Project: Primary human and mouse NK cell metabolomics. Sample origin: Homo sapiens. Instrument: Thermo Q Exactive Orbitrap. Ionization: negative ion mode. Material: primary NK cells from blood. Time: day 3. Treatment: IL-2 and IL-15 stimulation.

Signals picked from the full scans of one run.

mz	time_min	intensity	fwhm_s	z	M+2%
174.953	9.98	9.3e3	14	-	-
377.981	9.98	8.8e3	14	-	-
268.070	9.98	8.1e3	24	-	-
145.013	9.98	8.1e3	21	-	-
131.070	9.98	7.2e3	18	-	-
236.986	10.03	9.7e4	48	-	-
142.979	10.03	4.1e4	14	-	-
206.966	10.03	2.5e4	21	-	-
259.012	10.03	2.0e4	14	-	-
172.969	10.03	1.2e4	62	-	-
134.959	10.03	9.8e3	28	-	-
171.959	10.03	8.1e3	14	-	-
238.887	10.03	7.8e3	21	-	-
186.932	10.03	6.8e3	14	-	-
402.009	10.10	1.7e5	14	-	-
106.039	10.10	4.8e4	101	-	-
180.956	10.10	3.6e4	34	-	-
222.913	10.10	3.2e4	34	-	-
360.867	10.10	1.4e4	28	-	-
206.948	10.10	1.3e4	28	-	-
254.918	10.10	1.1e4	31	-	-
225.933	10.10	9.8e3	14	-	-
163.060	10.10	8.2e3	21	-	-
134.971	10.10	7.9e3	21	-	-
166.046	10.10	7.9e3	25	-	-
328.923	10.10	7.7e3	21	-	-
226.107	10.10	6.4e3	14	-	-
200.985	10.15	1.8e5	17	-	-
162.959	10.15	4.0e4	38	-	-
246.928	10.15	2.4e4	28	-	-
380.013	10.15	2.4e4	21	-	-
260.909	10.15	2.2e4	38	-	-
320.894	10.15	2.0e4	28	-	-
204.912	10.15	2.0e4	62	-	-
260.927	10.15	1.8e4	24	-	-
300.901	10.15	1.6e4	28	-	-
336.897	10.15	1.5e4	41	-	-
189.957	10.15	1.3e4	28	-	-
322.883	10.15	1.2e4	21	-	-
276.930	10.15	1.2e4	24	-	-
138.940	10.15	9.6e3	21	-	-
182.954	10.15	8.8e3	25	-	-
259.919	10.15	8.8e3	24	-	-
99.018	10.15	6.6e3	21	-	-
209.029	10.21	2.0e5	24	-	-
338.065	10.21	1.7e5	17	-	-
312.006	10.21	1.5e5	17	-	-
390.979	10.21	1.0e5	17	1	-
205.034	10.21	6.1e4	17	-	-
118.997	10.21	6.0e4	21	-	-
258.920	10.21	5.5e4	35	-	-
269.013	10.21	4.4e4	17	-	-
282.992	10.21	3.4e4	17	-	-
251.002	10.21	2.5e4	17	-	-
298.912	10.21	2.3e4	28	-	-
173.025	10.21	1.8e4	14	-	-
100.986	10.21	1.3e4	17	-	-
232.045	10.21	1.3e4	14	-	-
219.938	10.21	1.2e4	24	-	-
148.960	10.21	1.2e4	28	-	-
257.923	10.21	9.8e3	24	-	-
138.986	10.27	1.5e5	14	-	-
270.938	10.27	1.3e5	14	-	-
744.080	10.27	1.3e5	17	-	-
371.536	10.27	1.0e5	17	-	-
209.974	10.27	9.3e4	14	-	-
216.933	10.27	3.9e4	10	-	-
137.989	10.27	2.6e4	14	-	-
235.025	10.27	2.5e4	27	-	-
280.901	10.27	2.3e4	45	-	-
389.983	10.27	2.3e4	14	-	-
184.936	10.27	2.2e4	34	-	-
302.926	10.27	1.0e4	14	-	-
222.923	10.27	9.4e3	24	-	-
332.967	10.32	2.0e5	13	-	-
276.972	10.32	1.4e5	13	-	-
314.944	10.32	9.1e4	13	-	-
294.969	10.32	2.5e4	14	-	-
374.938	10.38	1.5e5	14	-	-
588.071	10.38	7.9e4	17	-	-
216.917	10.38	6.1e4	20	-	-
358.963	10.38	6.1e4	14	-	-
236.979	10.38	5.9e4	14	-	-
238.899	10.38	2.9e4	34	-	-
280.986	10.38	2.0e4	14	-	-
125.899	10.38	1.7e4	65	-	-
240.887	10.38	1.2e4	38	-	-
146.986	10.38	1.1e4	96	-	-
149.059	10.38	1.1e4	41	-	-
305.067	10.44	1.8e5	14	-	-
308.046	10.44	1.7e5	17	-	-
196.930	10.44	1.5e5	14	-	-
218.943	10.44	1.5e5	17	-	-
136.938	10.44	1.3e5	17	-	-
96.954	10.44	1.2e5	14	-	-
238.890	10.44	1.2e5	14	-	-
152.916	10.44	7.7e4	17	-	-
79.955	10.44	7.5e4	13	-	-
278.909	10.44	6.1e4	14	-	-
232.882	10.44	5.9e4	14	-	-
